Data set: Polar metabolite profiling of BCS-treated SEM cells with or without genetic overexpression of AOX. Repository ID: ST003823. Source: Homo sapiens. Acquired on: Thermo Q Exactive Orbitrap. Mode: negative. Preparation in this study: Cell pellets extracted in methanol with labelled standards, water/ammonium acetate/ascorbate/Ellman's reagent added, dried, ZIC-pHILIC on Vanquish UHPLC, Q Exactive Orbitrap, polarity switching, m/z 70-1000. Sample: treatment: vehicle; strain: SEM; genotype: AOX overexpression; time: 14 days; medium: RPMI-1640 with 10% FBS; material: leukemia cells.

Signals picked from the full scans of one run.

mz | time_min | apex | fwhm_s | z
246.985 | 5.73 | 1.2e6 | 7 | -
199.990 | 5.73 | 1.0e6 | 6 | -
306.844 | 5.75 | 9.0e5 | 6 | -
416.946 | 5.78 | 6.5e5 | 8 | -
182.995 | 5.81 | 1.1e6 | 18 | -
299.034 | 5.81 | 4.2e5 | 6 | -
594.978 | 5.83 | 1.1e6 | 10 | -
248.973 | 5.83 | 5.0e5 | 83 | -
123.015 | 5.83 | 1.2e6 | 21 | -
379.978 | 5.83 | 1.1e6 | 15 | -
273.999 | 5.83 | 8.8e5 | 17 | -
122.025 | 5.83 | 8.8e5 | 13 | -
230.008 | 5.83 | 7.5e5 | 25 | -
183.987 | 5.83 | 6.9e5 | 18 | -
286.919 | 5.83 | 6.7e5 | 52 | -
321.000 | 5.83 | 2.0e5 | 16 | -
395.761 | 5.83 | 1.9e5 | 3 | -
399.968 | 5.83 | 1.8e5 | 4 | -
586.992 | 5.85 | 1.2e6 | 24 | -
165.997 | 5.86 | 7.7e5 | 22 | -
625.951 | 5.86 | 5.5e5 | 14 | 1
293.175 | 5.86 | 5.1e5 | 76 | -
348.996 | 5.86 | 2.5e5 | 71 | -
199.022 | 5.86 | 2.2e5 | 13 | -
237.124 | 5.86 | 2.0e5 | 19 | -
294.993 | 5.86 | 1.8e5 | 22 | -
563.007 | 5.86 | 1.4e5 | 6 | -
595.984 | 5.88 | 3.0e5 | 9 | -
426.937 | 5.88 | 5.6e5 | 4 | -
258.089 | 5.88 | 4.5e5 | 3 | -
166.015 | 5.88 | 2.1e5 | 43 | -
88.988 | 5.88 | 1.9e5 | 18 | -
249.150 | 5.88 | 1.3e5 | 18 | -
177.092 | 5.88 | 1.3e5 | 6 | -
261.149 | 5.88 | 1.1e5 | 9 | -
235.170 | 5.88 | 8.7e4 | 15 | -
256.236 | 5.91 | 3.9e5 | 21 | -
288.917 | 5.91 | 3.2e5 | 43 | -
88.004 | 5.91 | 1.4e5 | 6 | -
93.034 | 5.93 | 3.2e5 | 15 | -
197.996 | 5.93 | 2.1e5 | 7 | -
76.970 | 5.93 | 2.0e5 | 12 | -
241.217 | 5.93 | 1.8e5 | 7 | -
198.060 | 5.93 | 1.2e5 | 10 | -
95.980 | 5.93 | 1.0e5 | 12 | -
322.981 | 5.93 | 8.6e4 | 6 | -
168.008 | 5.95 | 3.6e5 | 18 | -
369.003 | 5.95 | 3.3e5 | 37 | -
153.992 | 5.95 | 3.3e5 | 12 | -
242.176 | 5.95 | 1.6e5 | 6 | -
165.992 | 5.95 | 1.5e5 | 7 | -
277.021 | 5.95 | 1.4e5 | 7 | -
169.087 | 5.95 | 1.2e5 | 12 | -
95.014 | 5.95 | 9.1e4 | 7 | -
275.995 | 5.95 | 8.3e4 | 5 | -
171.139 | 5.98 | 5.1e5 | 141 | -
227.202 | 5.98 | 3.8e5 | 19 | -
246.023 | 5.98 | 3.8e5 | 18 | -
316.040 | 5.98 | 3.5e5 | 58 | -
284.267 | 5.98 | 3.0e5 | 45 | -
278.012 | 5.98 | 2.4e5 | 48 | -
98.025 | 5.98 | 1.5e5 | 6 | -
118.030 | 5.98 | 1.1e5 | 6 | -
163.076 | 5.98 | 7.6e4 | 6 | -
156.996 | 5.98 | 6.5e4 | 6 | -
87.009 | 6.00 | 6.0e5 | 12 | -
84.332 | 6.00 | 2.8e5 | 7 | -
185.082 | 6.00 | 1.5e5 | 12 | -
297.153 | 6.00 | 1.0e5 | 25 | -
392.036 | 6.03 | 4.7e5 | 27 | 1
191.039 | 6.03 | 2.5e5 | 30 | -
114.019 | 6.03 | 1.6e5 | 19 | -
116.035 | 6.03 | 9.9e4 | 12 | -
222.982 | 6.03 | 9.8e4 | 4 | -
371.065 | 6.03 | 9.2e4 | 12 | -
261.061 | 6.03 | 8.7e4 | 13 | -
250.144 | 6.03 | 8.4e4 | 7 | -
363.176 | 6.03 | 8.3e4 | 8 | -
287.923 | 6.03 | 7.5e4 | 5 | -
372.026 | 6.03 | 5.9e4 | 6 | -
354.011 | 6.03 | 5.8e4 | 5 | -
780.952 | 6.05 | 4.4e5 | 40 | -
157.087 | 6.05 | 3.0e5 | 137 | -
373.022 | 6.05 | 2.7e5 | 18 | -
311.169 | 6.05 | 2.3e5 | 38 | -
144.030 | 6.05 | 1.9e5 | 27 | -
422.003 | 6.05 | 1.4e5 | 22 | -
564.021 | 6.05 | 1.3e5 | 21 | -
200.986 | 6.05 | 1.1e5 | 7 | -
415.010 | 6.05 | 1.1e5 | 25 | -
84.444 | 6.05 | 1.0e5 | 6 | -
172.025 | 6.05 | 1.0e5 | 9 | -
472.943 | 6.05 | 1.0e5 | 6 | -
432.921 | 6.05 | 9.7e4 | 3 | -
159.066 | 6.05 | 8.8e4 | 6 | -
377.054 | 6.05 | 7.9e4 | 4 | -
194.991 | 6.05 | 7.2e4 | 6 | -
364.052 | 6.07 | 4.2e5 | 13 | -
581.000 | 6.07 | 9.2e4 | 21 | -
83.014 | 6.08 | 7.4e5 | 25 | -
115.004 | 6.08 | 2.6e5 | 30 | -
148.033 | 6.08 | 2.4e5 | 31 | -
208.986 | 6.08 | 1.6e5 | 18 | -
80.780 | 6.08 | 1.5e5 | 6 | -
154.014 | 6.08 | 1.4e5 | 18 | -
762.970 | 6.08 | 1.3e5 | 6 | -
86.033 | 6.08 | 1.3e5 | 6 | -
418.043 | 6.08 | 1.0e5 | 17 | -
480.072 | 6.08 | 8.5e4 | 5 | -
165.041 | 6.10 | 8.7e5 | 52 | -
127.004 | 6.10 | 2.2e5 | 30 | -
124.988 | 6.10 | 2.0e5 | 16 | -
161.009 | 6.10 | 1.7e5 | 15 | -
113.991 | 6.10 | 1.2e5 | 9 | -
136.101 | 6.10 | 1.1e5 | 10 | -
608.975 | 6.10 | 1.1e5 | 10 | -
200.010 | 6.10 | 9.6e4 | 30 | -
291.160 | 6.10 | 7.0e4 | 25 | -
363.031 | 6.12 | 1.6e5 | 46 | -
275.038 | 6.12 | 9.2e4 | 51 | -
365.035 | 6.13 | 4.0e5 | 14 | -
226.996 | 6.13 | 3.0e5 | 28 | -
112.012 | 6.13 | 2.4e5 | 22 | -
118.014 | 6.13 | 1.6e5 | 16 | -
294.179 | 6.13 | 1.5e5 | 12 | -
205.035 | 6.13 | 1.3e5 | 15 | -
370.006 | 6.13 | 6.4e4 | 7 | -
381.079 | 6.13 | 5.8e4 | 7 | -
405.047 | 6.13 | 5.7e4 | 6 | -
394.912 | 6.15 | 1.2e6 | 6 | -
394.923 | 6.15 | 1.1e6 | 3 | 1
427.054 | 6.15 | 4.6e5 | 3 | -
395.035 | 6.15 | 4.5e5 | 6 | -
408.058 | 6.15 | 3.7e5 | 5 | -
261.995 | 6.15 | 2.0e5 | 4 | -
262.988 | 6.15 | 1.8e5 | 3 | -
423.059 | 6.15 | 1.7e5 | 6 | -
363.039 | 6.15 | 1.7e5 | 46 | -
407.028 | 6.15 | 1.3e5 | 14 | -
372.957 | 6.15 | 1.0e5 | 18 | -
261.204 | 6.15 | 9.1e4 | 6 | -
261.980 | 6.15 | 1.2e6 | 3 | -
232.974 | 6.15 | 1.1e6 | 3 | -
394.987 | 6.15 | 1.0e6 | 9 | -
390.036 | 6.15 | 9.7e5 | 24 | -
200.017 | 6.15 | 9.7e5 | 6 | -
87.885 | 6.15 | 9.2e5 | 6 | -
365.994 | 6.15 | 7.7e5 | 52 | -
199.010 | 6.15 | 7.3e5 | 6 | -
233.982 | 6.15 | 7.1e5 | 3 | -
394.754 | 6.15 | 6.7e5 | 3 | -
213.992 | 6.15 | 5.6e5 | 6 | -
242.982 | 6.15 | 5.5e5 | 4 | -
227.005 | 6.15 | 5.4e5 | 3 | -
245.982 | 6.15 | 4.8e5 | 3 | -
152.985 | 6.15 | 4.6e5 | 6 | -
308.990 | 6.15 | 4.5e5 | 6 | -
408.046 | 6.15 | 4.1e5 | 12 | -
135.986 | 6.15 | 3.9e5 | 4 | -
129.092 | 6.15 | 3.9e5 | 144 | -
153.992 | 6.15 | 3.7e5 | 6 | -
584.976 | 6.15 | 3.1e5 | 21 | -
244.974 | 6.15 | 3.1e5 | 6 | -
321.985 | 6.15 | 2.9e5 | 4 | -
277.994 | 6.15 | 2.8e5 | 6 | -
144.002 | 6.15 | 2.5e5 | 22 | -
278.983 | 6.15 | 2.4e5 | 4 | -
277.975 | 6.15 | 2.4e5 | 4 | -
171.988 | 6.15 | 2.2e5 | 6 | -
814.922 | 6.15 | 2.1e5 | 4 | -
226.018 | 6.15 | 2.0e5 | 6 | -
201.981 | 6.15 | 1.5e5 | 31 | -
135.045 | 6.15 | 1.5e5 | 9 | -
154.995 | 6.15 | 1.5e5 | 6 | -
94.996 | 6.15 | 1.4e5 | 10 | -
154.047 | 6.15 | 1.3e5 | 13 | -
333.019 | 6.15 | 1.2e5 | 17 | -
175.013 | 6.15 | 1.1e5 | 10 | -
198.001 | 6.15 | 1.1e5 | 7 | -
153.946 | 6.15 | 9.7e4 | 19 | -
71.014 | 6.18 | 4.4e5 | 18 | -
187.022 | 6.18 | 3.3e5 | 54 | -
573.030 | 6.18 | 1.3e5 | 20 | -
228.993 | 6.18 | 1.3e5 | 12 | -
184.961 | 6.18 | 1.0e5 | 7 | -
395.050 | 6.19 | 1.6e5 | 6 | -
411.048 | 6.19 | 6.7e4 | 6 | -
417.949 | 6.19 | 5.6e4 | 22 | -
557.023 | 6.20 | 2.5e5 | 37 | -
384.050 | 6.20 | 1.7e5 | 19 | -
145.051 | 6.20 | 1.4e5 | 63 | -
173.082 | 6.20 | 7.2e4 | 7 | -
80.891 | 6.20 | 6.4e4 | 6 | -
371.066 | 6.20 | 6.3e4 | 21 | -
627.950 | 6.20 | 5.1e4 | 4 | -
234.033 | 6.22 | 4.4e5 | 23 | 1
289.037 | 6.22 | 4.1e5 | 16 | -
390.049 | 6.22 | 2.5e5 | 24 | -
197.996 | 6.22 | 1.9e5 | 7 | -
88.004 | 6.22 | 1.5e5 | 13 | -
135.945 | 6.22 | 1.0e5 | 19 | -
157.051 | 6.22 | 9.3e4 | 13 | -
389.052 | 6.22 | 9.1e4 | 21 | -
93.034 | 6.22 | 8.8e4 | 9 | -
307.047 | 6.22 | 8.8e4 | 6 | -
353.017 | 6.22 | 8.3e4 | 44 | -
322.980 | 6.22 | 8.0e4 | 10 | -
84.444 | 6.22 | 7.5e4 | 24 | -
312.172 | 6.22 | 6.0e4 | 7 | -
539.012 | 6.24 | 1.2e5 | 39 | -
595.978 | 6.24 | 6.0e4 | 30 | -
288.041 | 6.25 | 1.4e5 | 7 | -
321.046 | 6.25 | 1.4e5 | 18 | -
76.970 | 6.25 | 8.3e4 | 12 | -
90.750 | 6.25 | 8.1e4 | 36 | -
762.969 | 6.25 | 7.7e4 | 15 | -
197.913 | 6.25 | 7.2e4 | 31 | -
96.009 | 6.25 | 7.0e4 | 7 | -
365.055 | 6.25 | 7.0e4 | 21 | -
141.092 | 6.25 | 6.2e4 | 9 | -
556.024 | 6.27 | 8.3e5 | 43 | -
277.018 | 6.27 | 3.5e5 | 30 | -
151.994 | 6.27 | 1.9e5 | 30 | -
460.900 | 6.27 | 1.5e5 | 75 | -
395.177 | 6.27 | 1.2e5 | 9 | -
574.082 | 6.27 | 6.5e4 | 30 | -
217.020 | 6.30 | 1.1e6 | 58 | 1
744.987 | 6.30 | 1.7e5 | 18 | -
88.988 | 6.30 | 1.6e5 | 16 | -
185.112 | 6.30 | 9.6e4 | 9 | -
248.002 | 6.30 | 8.1e4 | 34 | -
459.905 | 6.30 | 6.6e4 | 22 | -
593.978 | 6.32 | 4.4e5 | 54 | -
362.969 | 6.32 | 2.3e5 | 6 | -
153.992 | 6.32 | 1.5e5 | 6 | -
172.025 | 6.32 | 1.0e5 | 10 | -
231.012 | 6.32 | 8.6e4 | 6 | -
290.012 | 6.32 | 7.6e4 | 9 | -
269.212 | 6.32 | 7.2e4 | 25 | -
440.970 | 6.34 | 6.0e4 | 30 | -
246.024 | 6.35 | 3.8e5 | 42 | -
120.999 | 6.35 | 2.4e5 | 24 | -
203.017 | 6.35 | 9.4e4 | 9 | -
127.076 | 6.35 | 9.1e4 | 16 | -
199.134 | 6.35 | 8.8e4 | 22 | -
198.060 | 6.35 | 8.6e4 | 25 | -
349.014 | 6.35 | 8.2e4 | 31 | -
207.051 | 6.35 | 7.6e4 | 6 | -
203.083 | 6.37 | 4.7e5 | 18 | 1
247.011 | 6.37 | 2.3e5 | 34 | -
197.977 | 6.37 | 1.8e5 | 24 | -
781.954 | 6.37 | 1.7e5 | 34 | 1
185.118 | 6.37 | 1.5e5 | 25 | -
137.024 | 6.37 | 1.2e5 | 21 | -
135.971 | 6.37 | 9.6e4 | 7 | -
95.014 | 6.37 | 9.4e4 | 10 | -
169.016 | 6.37 | 8.5e4 | 7 | -
118.030 | 6.37 | 8.2e4 | 18 | -
241.020 | 6.37 | 5.3e4 | 9 | -
558.024 | 6.39 | 5.6e4 | 21 | -
148.044 | 6.40 | 3.2e5 | 15 | -
244.007 | 6.40 | 8.0e4 | 5 | -
182.988 | 6.40 | 7.8e4 | 18 | -
158.998 | 6.40 | 7.3e4 | 7 | -
362.809 | 6.40 | 7.3e4 | 31 | -
152.035 | 6.40 | 7.2e4 | 9 | -
145.014 | 6.42 | 7.2e5 | 38 | -
274.997 | 6.42 | 2.2e5 | 33 | -
137.036 | 6.42 | 2.2e5 | 41 | -
699.021 | 6.42 | 1.5e5 | 31 | -
274.894 | 6.42 | 1.0e5 | 30 | -
204.013 | 6.42 | 6.3e4 | 6 | -
173.118 | 6.42 | 5.7e4 | 7 | -
154.058 | 6.45 | 7.0e5 | 19 | -
362.969 | 6.45 | 2.3e5 | 21 | -
199.991 | 6.45 | 2.2e5 | 47 | -
153.990 | 6.45 | 9.6e4 | 9 | -
317.043 | 6.45 | 6.6e4 | 27 | -
134.025 | 6.45 | 6.4e4 | 16 | -
384.975 | 6.47 | 3.9e5 | 48 | -
748.980 | 6.47 | 3.4e5 | 33 | -
577.003 | 6.47 | 1.3e5 | 36 | -
135.045 | 6.47 | 8.5e4 | 25 | -
154.995 | 6.47 | 7.4e4 | 10 | -
729.997 | 6.50 | 3.5e5 | 34 | -
159.103 | 6.50 | 8.1e4 | 47 | -
225.150 | 6.50 | 6.4e4 | 13 | -
275.044 | 6.52 | 1.2e5 | 51 | -
250.145 | 6.52 | 6.8e4 | 7 | -
143.108 | 6.52 | 9.4e5 | 59 | 1
169.087 | 6.52 | 1.2e5 | 75 | -
154.003 | 6.52 | 1.0e5 | 7 | -
395.175 | 6.52 | 8.5e4 | 22 | -
247.026 | 6.52 | 7.2e4 | 10 | -
193.024 | 6.52 | 6.5e4 | 18 | -
113.061 | 6.52 | 6.3e4 | 14 | -
154.047 | 6.52 | 5.5e4 | 7 | -
352.015 | 6.55 | 7.5e5 | 68 | -
80.780 | 6.55 | 3.2e5 | 36 | -
363.017 | 6.55 | 2.1e5 | 7 | -
108.003 | 6.55 | 2.0e5 | 6 | -
561.987 | 6.55 | 1.5e5 | 33 | -
363.178 | 6.55 | 8.3e4 | 15 | -
139.998 | 6.55 | 7.8e4 | 23 | -
185.987 | 6.55 | 7.5e4 | 15 | -
156.001 | 6.55 | 7.0e4 | 25 | -
287.922 | 6.55 | 6.3e4 | 14 | -
185.112 | 6.55 | 5.5e4 | 14 | -
293.997 | 6.55 | 5.2e4 | 5 | -
458.902 | 6.57 | 2.7e5 | 81 | -
770.962 | 6.57 | 1.7e5 | 24 | -
197.996 | 6.57 | 1.6e5 | 14 | -
749.983 | 6.57 | 1.5e5 | 33 | 1
731.007 | 6.57 | 9.6e4 | 20 | -
216.030 | 6.57 | 8.0e4 | 12 | -
129.030 | 6.57 | 7.7e4 | 33 | -
362.811 | 6.57 | 7.1e4 | 13 | -
458.981 | 6.57 | 6.3e4 | 13 | -
353.007 | 6.59 | 4.2e5 | 67 | -
554.008 | 6.59 | 2.7e5 | 30 | -
425.988 | 6.59 | 2.5e5 | 26 | -
274.988 | 6.59 | 1.0e5 | 8 | -
135.971 | 6.60 | 1.2e5 | 42 | -
159.066 | 6.60 | 8.9e4 | 50 | -
142.014 | 6.60 | 5.9e4 | 23 | -
138.015 | 6.60 | 5.7e4 | 9 | -
213.186 | 6.62 | 1.2e5 | 63 | -
159.015 | 6.62 | 6.7e4 | 20 | -
274.891 | 6.62 | 6.4e4 | 17 | -
122.006 | 6.62 | 6.4e4 | 9 | -
154.995 | 6.62 | 6.2e4 | 9 | -
426.991 | 6.65 | 6.4e4 | 9 | -
398.968 | 6.65 | 5.8e4 | 6 | -
275.980 | 6.67 | 5.2e4 | 8 | -
338.015 | 6.67 | 2.2e5 | 62 | -
350.004 | 6.67 | 1.6e5 | 43 | -
264.160 | 6.67 | 1.6e5 | 134 | 1
715.015 | 6.67 | 1.5e5 | 40 | -
334.996 | 6.67 | 1.0e5 | 17 | -
736.996 | 6.67 | 8.7e4 | 20 | -
96.009 | 6.67 | 8.3e4 | 17 | -
400.949 | 6.67 | 6.2e4 | 32 | -
203.017 | 6.67 | 5.6e4 | 8 | -
143.035 | 6.67 | 5.2e4 | 12 | -
557.023 | 6.69 | 1.4e5 | 12 | -
334.975 | 6.69 | 5.8e4 | 47 | -
83.014 | 6.70 | 2.0e5 | 41 | -
354.011 | 6.70 | 1.1e5 | 14 | -
100.012 | 6.70 | 6.4e4 | 36 | -
117.056 | 6.70 | 6.3e4 | 38 | -
124.988 | 6.70 | 5.2e4 | 9 | -
317.043 | 6.72 | 6.1e4 | 8 | -
80.891 | 6.72 | 5.4e4 | 8 | -
721.002 | 6.75 | 1.4e5 | 27 | -
197.996 | 6.75 | 1.3e5 | 24 | -
116.983 | 6.75 | 7.8e4 | 29 | -
228.205 | 6.75 | 5.6e4 | 8 | -
116.080 | 6.75 | 5.2e4 | 6 | -
121.029 | 6.77 | 1.1e6 | 64 | -
111.020 | 6.77 | 5.7e4 | 15 | -
335.038 | 6.80 | 9.8e4 | 8 | -
182.989 | 6.80 | 6.8e4 | 30 | -
463.012 | 6.80 | 6.6e4 | 20 | -
379.015 | 6.80 | 5.9e4 | 5 | -
163.076 | 6.80 | 5.7e4 | 24 | -
132.982 | 6.80 | 5.3e4 | 9 | -
197.913 | 6.80 | 5.3e4 | 14 | -
465.009 | 6.80 | 5.3e4 | 46 | -
84.332 | 6.80 | 5.2e4 | 6 | -
197.978 | 6.82 | 1.2e5 | 33 | -
394.987 | 6.82 | 9.7e4 | 8 | -
385.978 | 6.82 | 7.7e4 | 38 | -
239.129 | 6.82 | 5.2e4 | 5 | -
394.761 | 6.82 | 5.2e4 | 9 | -
255.019 | 6.85 | 7.8e4 | 23 | -
118.041 | 6.88 | 1.0e5 | 60 | -
395.020 | 6.90 | 6.2e4 | 14 | -
183.103 | 6.90 | 1.1e5 | 75 | -
372.994 | 6.92 | 5.2e4 | 40 | -
121.029 | 6.95 | 1.2e6 | 9 | 1
197.978 | 6.95 | 1.0e5 | 27 | -
390.982 | 6.95 | 6.8e4 | 21 | -
197.979 | 6.95 | 6.5e4 | 12 | -
254.015 | 6.98 | 1.0e6 | 36 | -
236.005 | 6.98 | 2.6e5 | 37 | -
270.101 | 6.98 | 1.7e5 | 55 | -
527.043 | 6.98 | 1.2e5 | 23 | -
394.986 | 6.98 | 7.3e4 | 6 | -
127.040 | 6.98 | 6.6e4 | 30 | -
118.014 | 6.98 | 5.8e4 | 24 | -
509.033 | 7.00 | 1.0e5 | 23 | -
335.050 | 7.00 | 5.4e4 | 24 | -
356.999 | 7.00 | 2.4e5 | 24 | -
366.040 | 7.00 | 1.4e5 | 24 | -
348.029 | 7.00 | 1.0e5 | 15 | -
72.993 | 7.00 | 7.3e4 | 38 | -
113.061 | 7.00 | 5.8e4 | 24 | -
100.004 | 7.03 | 7.5e4 | 27 | -
134.025 | 7.03 | 6.4e4 | 33 | -
111.009 | 7.05 | 1.1e6 | 35 | -
